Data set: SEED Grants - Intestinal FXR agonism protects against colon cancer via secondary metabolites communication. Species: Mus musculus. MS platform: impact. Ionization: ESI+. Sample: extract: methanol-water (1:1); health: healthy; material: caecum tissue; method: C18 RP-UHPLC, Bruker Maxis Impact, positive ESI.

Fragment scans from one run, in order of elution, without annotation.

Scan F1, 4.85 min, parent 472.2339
# top [>50%]
183.1021
# mid [4-15%]
182.0954 / 184.1055
# low [<4%]
109.0648 / 199.0974 / 431.2767

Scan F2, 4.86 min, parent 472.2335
# top [>50%]
183.1021
# high [15-50%]
182.0957
# mid [4-15%]
184.1049 / 199.0971

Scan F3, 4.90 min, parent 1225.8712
# top [>50%]
355.2628 / 373.2722
# high [15-50%]
356.2674 / 374.2775 / 391.2835
# mid [4-15%]
204.0884 / 337.2517 / 354.2448 / 375.2758 / 392.2829 / 399.1736
# low [<4%]
137.0620 / 159.1178 / 187.1457 / 268.1893 / 301.2121 / 335.2204 / 343.2588 / 357.2661 / 371.2579 / 374.3452 / 421.1623 / 422.1657 / 429.2732 / 431.2735 / 432.2776 / 813.3204 / 814.3304 / 818.5739 / 820.3460 / 1198.7749

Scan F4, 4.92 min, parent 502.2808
# top [>50%]
197.1182 / 211.1337 / 502.2805
# mid [4-15%]
196.1114 / 198.1222 / 210.1274 / 212.1376 / 487.2605
# low [<4%]
488.2598

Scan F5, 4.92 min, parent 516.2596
# top [>50%]
225.1132
# high [15-50%]
183.1024 / 226.1156
# mid [4-15%]
182.0983 / 184.0859 / 197.1185 / 224.1059
# low [<4%]
211.1365 / 246.1268

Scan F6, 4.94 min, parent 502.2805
# top [>50%]
197.1182 / 211.1336
# high [15-50%]
196.1123 / 198.1212 / 211.0963 / 502.2806
# mid [4-15%]
183.1028 / 210.1260 / 212.1002 / 212.1367
# low [<4%]
114.0550 / 184.0859 / 210.0895 / 213.1031 / 487.2597

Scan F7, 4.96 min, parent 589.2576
# top [>50%]
316.1221
# high [15-50%]
317.1262
# mid [4-15%]
183.1021 / 197.1172 / 211.0994 / 215.0719 / 225.1095 / 271.0972 / 315.1160 / 318.1243
# low [<4%]
182.0964 / 196.1134 / 209.0805 / 211.1374 / 217.0890 / 239.1308 / 272.1318 / 281.1416

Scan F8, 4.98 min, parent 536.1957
# top [>50%]
263.0590
# high [15-50%]
197.1180
# mid [4-15%]
183.1016 / 198.1211 / 262.0533 / 264.0616
# low [<4%]
181.0871 / 265.0591 / 499.3902 / 517.3978

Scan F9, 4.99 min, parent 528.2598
# top [>50%]
239.1292
# high [15-50%]
183.1014 / 240.1281 / 445.1978 / 447.2374 / 465.2506 / 483.2628 / 526.3607
# mid [4-15%]
105.0722 / 118.0886 / 120.0871 / 161.1334 / 168.0886 / 184.0863 / 195.1346 / 197.1195 / 210.1140 / 211.1330 / 225.1168 / 226.1178 / 238.1208 / 245.1167 / 255.1400 / 355.2619 / 367.3036 / 409.1854 / 424.1844 / 427.2003 / 428.1903 / 429.2320 / 448.2446 / 463.2314 / 466.2572 / 493.2495 / 509.2180 / 510.2539

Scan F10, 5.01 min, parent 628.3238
# top [>50%]
209.0815
# high [15-50%]
183.1021 / 208.0757 / 210.0865
# mid [4-15%]
184.1029 / 197.1191 / 225.1117 / 355.1884 / 527.3614
# low [<4%]
127.1091 / 129.1024 / 130.0864 / 173.0908 / 181.0844 / 182.0970 / 211.1321 / 234.0841 / 526.3496 / 528.3497

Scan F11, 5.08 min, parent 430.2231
# top [>50%]
183.1021
# mid [4-15%]
182.0963 / 184.1059

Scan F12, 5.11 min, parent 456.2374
# top [>50%]
183.1023
# mid [4-15%]
182.0959 / 184.1056

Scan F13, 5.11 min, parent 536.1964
# top [>50%]
183.1020
# high [15-50%]
184.1060 / 263.0583
# mid [4-15%]
182.0960 / 262.0517 / 264.0611

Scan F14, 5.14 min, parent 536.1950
# top [>50%]
183.1022
# high [15-50%]
263.0591
# mid [4-15%]
182.0956 / 184.1055 / 264.0627
# low [<4%]
262.0517

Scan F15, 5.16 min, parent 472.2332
# top [>50%]
199.0971
# high [15-50%]
274.1435
# mid [4-15%]
146.0605 / 164.0706 / 171.1023 / 183.1018 / 198.0903 / 200.1006 / 275.1493
# low [<4%]
83.0849 / 159.0666

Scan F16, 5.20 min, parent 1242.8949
# top [>50%]
373.2728 / 426.3202
# high [15-50%]
355.2627 / 374.2766 / 427.3241 / 817.5802 / 818.5822
# mid [4-15%]
356.2658 / 391.2841 / 431.2780 / 799.5716 / 819.5856
# low [<4%]
375.2810 / 392.2901 / 800.5713 / 834.6083 / 835.6121 / 839.5668

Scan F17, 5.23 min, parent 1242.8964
# top [>50%]
355.2630 / 373.2742 / 426.3222
# high [15-50%]
374.2760 / 427.3252 / 817.5778 / 818.5850
# mid [4-15%]
183.1009 / 279.2302 / 319.2206 / 337.2530 / 356.2705 / 375.2787 / 391.2841 / 392.2919 / 405.1646 / 409.3033 / 431.2824 / 781.5546 / 799.5673 / 800.5666 / 819.5978 / 834.6081
# low [<4%]
140.0684 / 181.0589 / 197.1211 / 226.0876 / 301.2043 / 319.1415 / 356.3308 / 407.1734 / 423.1812 / 441.2290 / 621.3981 / 782.5598 / 835.6169

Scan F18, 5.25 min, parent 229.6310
# top [>50%]
183.1022
# high [15-50%]
166.0758 / 182.0984 / 184.1070 / 199.0733
# mid [4-15%]
165.0703 / 167.0803 / 181.0867 / 198.0668
# low [<4%]
120.0833 / 133.0851 / 180.0771

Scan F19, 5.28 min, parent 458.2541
# top [>50%]
183.1023
# mid [4-15%]
182.0951 / 184.1046
# low [<4%]
105.0701 / 179.0920 / 335.1894 / 336.1941 / 353.1987

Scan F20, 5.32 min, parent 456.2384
# top [>50%]
183.1022
# mid [4-15%]
182.0959 / 184.1054

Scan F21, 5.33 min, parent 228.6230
# top [>50%]
183.1023
# high [15-50%]
166.0755 / 182.0959 / 184.1072 / 199.0732
# mid [4-15%]
118.0601 / 129.0321 / 147.0466 / 156.0432 / 163.0620 / 165.0692 / 167.0774 / 174.0557 / 181.0855
# low [<4%]
104.0617 / 128.0470 / 164.0594 / 168.0833 / 169.0865 / 180.0768 / 198.0662

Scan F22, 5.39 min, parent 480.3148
# top [>50%]
337.2510 / 428.2961
# high [15-50%]
109.0995 / 159.1147 / 171.1195 / 174.0963 / 185.1308 / 189.1261 / 197.1172 / 199.1464 / 209.1310 / 213.1646 / 227.1431 / 227.1767 / 228.1446 / 229.1570 / 241.1930 / 251.1769 / 293.2315 / 295.2431 / 319.2424 / 320.2429 / 429.3054 / 446.3057
# mid [4-15%]
107.0837 / 119.0841 / 157.1039 / 211.1488 / 223.1516 / 237.1656 / 239.1806 / 277.2126 / 313.2523 / 334.2294 / 379.2134 / 449.2595

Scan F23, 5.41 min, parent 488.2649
# top [>50%]
213.1127
# high [15-50%]
214.1160
# mid [4-15%]
146.0595 / 148.0753 / 198.0895 / 212.1070 / 274.1434
# low [<4%]
170.0956 / 185.1181 / 256.1327 / 275.1451 / 276.1580

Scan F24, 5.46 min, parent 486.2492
# top [>50%]
213.1124
# high [15-50%]
214.1161
# mid [4-15%]
146.0601 / 183.1021 / 197.1176 / 198.0892 / 199.0967 / 212.1058 / 241.1099 / 274.1447
# low [<4%]
164.0722 / 170.0936 / 257.1345

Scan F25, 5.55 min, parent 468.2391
# top [>50%]
197.1176
# high [15-50%]
183.1025
# mid [4-15%]
133.0972 / 182.0976 / 196.1137 / 198.1241 / 199.1244
# low [<4%]
101.0612 / 121.1013 / 125.0990 / 131.0869 / 147.0624 / 159.1130 / 164.0768 / 175.1489 / 187.1447 / 189.1280 / 199.1430 / 211.1407 / 213.1636 / 215.1430 / 227.1835 / 230.1566 / 242.2020 / 244.1818 / 272.2256 / 286.0871 / 298.1293 / 322.2596 / 340.2742 / 428.3202 / 429.3237 / 431.3095 / 432.2242

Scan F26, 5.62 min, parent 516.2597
# top [>50%]
199.0971 / 241.1080
# high [15-50%]
242.1093
# mid [4-15%]
197.1175 / 198.0919 / 200.0984 / 211.1351 / 240.1036 / 514.3466
# low [<4%]
262.2534

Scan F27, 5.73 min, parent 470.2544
# top [>50%]
197.1180
# mid [4-15%]
183.1022 / 196.1120 / 198.1213
# low [<4%]
470.2548

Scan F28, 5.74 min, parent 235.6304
# top [>50%]
183.1024
# high [15-50%]
184.1067 / 197.1181
# mid [4-15%]
91.0500 / 107.0818 / 155.0801 / 164.0718 / 174.0546 / 181.0878 / 182.1000 / 198.1236
# low [<4%]
103.0541 / 106.0700 / 119.0000 / 119.0496 / 119.0822 / 134.0581 / 135.0588 / 146.0396 / 146.0580 / 147.0493 / 153.0755 / 156.0532 / 156.9333 / 157.0896 / 162.0619 / 163.0594 / 163.1185 / 169.0904 / 178.9776 / 180.0941 / 194.0953 / 196.1127 / 218.0862 / 219.1269 / 229.0344

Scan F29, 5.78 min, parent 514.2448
# top [>50%]
199.0979 / 241.1082 / 274.1437
# high [15-50%]
146.0605 / 148.0750 / 164.0711 / 242.1120 / 275.1478 / 276.1596
# mid [4-15%]
149.0788 / 179.0920 / 198.0892 / 200.1004 / 240.1018 / 256.1329
# low [<4%]
83.0849 / 147.0617 / 159.0656 / 165.0709 / 211.1308 / 228.0993 / 237.1151 / 258.1452

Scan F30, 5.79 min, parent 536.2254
# top [>50%]
298.1415 / 536.2278
# high [15-50%]
183.1006 / 202.0150 / 231.0770 / 243.1033 / 263.0899 / 299.1449
# mid [4-15%]
83.0867 / 120.0607 / 120.0774 / 123.0468 / 142.9392 / 147.1054 / 151.1096 / 161.0076 / 164.0651 / 166.0821 / 184.1058 / 197.1177 / 213.0900 / 233.0936 / 235.1503 / 244.1122 / 249.1467 / 262.0816 / 264.0983 / 274.1382 / 281.0979 / 296.1266 / 365.2348 / 413.3015 / 428.4515 / 449.3029 / 501.2992 / 534.3746

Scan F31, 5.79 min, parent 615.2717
# top [>50%]
326.1388
# high [15-50%]
168.0914 / 327.1435
# mid [4-15%]
325.1355
# low [<4%]
167.0856 / 169.0940 / 183.1010 / 328.1456 / 554.2026

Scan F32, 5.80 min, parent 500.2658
# top [>50%]
225.1128
# high [15-50%]
183.1024 / 226.1151
# mid [4-15%]
184.0874 / 197.1155 / 224.1055
# low [<4%]
182.0983 / 185.0905

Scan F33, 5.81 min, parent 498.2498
# top [>50%]
225.1127
# high [15-50%]
183.1020
# mid [4-15%]
184.0860 / 224.1058 / 226.1161
# low [<4%]
182.0952

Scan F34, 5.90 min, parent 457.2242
# top [>50%]
184.0860
# high [15-50%]
183.0838 / 183.1015
# mid [4-15%]
185.0898 / 197.1208
# low [<4%]
159.0680 / 161.1292

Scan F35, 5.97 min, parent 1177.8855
# top [>50%]
357.2786
# high [15-50%]
358.2819 / 375.2891
# mid [4-15%]
339.2679 / 376.2928 / 785.5915 / 786.5953
# low [<4%]
359.2855 / 767.5814

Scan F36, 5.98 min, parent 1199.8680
# top [>50%]
415.2816
# high [15-50%]
416.2850 / 433.2926 / 807.5728
# mid [4-15%]
413.2655 / 434.2948 / 808.5772
# low [<4%]
414.2685 / 417.2891 / 419.1835 / 809.5787

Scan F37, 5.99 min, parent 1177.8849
# top [>50%]
357.2787
# high [15-50%]
358.2819
# mid [4-15%]
339.2675 / 375.2894 / 785.5906
# low [<4%]
359.2825 / 376.2933 / 786.5961

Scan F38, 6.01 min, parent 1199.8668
# top [>50%]
415.2809 / 419.1843
# high [15-50%]
413.2647 / 416.2855 / 420.1850 / 433.2915
# mid [4-15%]
129.1030 / 204.0833 / 213.0862 / 227.0992 / 381.1815 / 414.2675 / 417.2930 / 434.2995 / 649.3310 / 805.4701 / 807.5745 / 808.5621 / 809.4584 / 812.4822
# low [<4%]
142.0252 / 229.1593 / 274.1063 / 383.1170 / 413.1923 / 432.1726 / 510.2483 / 542.2206 / 575.3174 / 811.4911 / 883.4567 / 957.4854 / 987.9786 / 1011.9739 / 1022.3818 / 1099.5692

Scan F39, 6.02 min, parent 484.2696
# top [>50%]
197.1182 / 211.1337 / 484.2711
# high [15-50%]
198.1232 / 212.1375
# mid [4-15%]
196.1120 / 210.1289 / 469.2466
# low [<4%]
466.2585

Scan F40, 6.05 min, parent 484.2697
# top [>50%]
197.1180 / 211.1335 / 484.2694
# high [15-50%]
212.1378
# mid [4-15%]
196.1118 / 198.1215 / 210.1272 / 469.2462
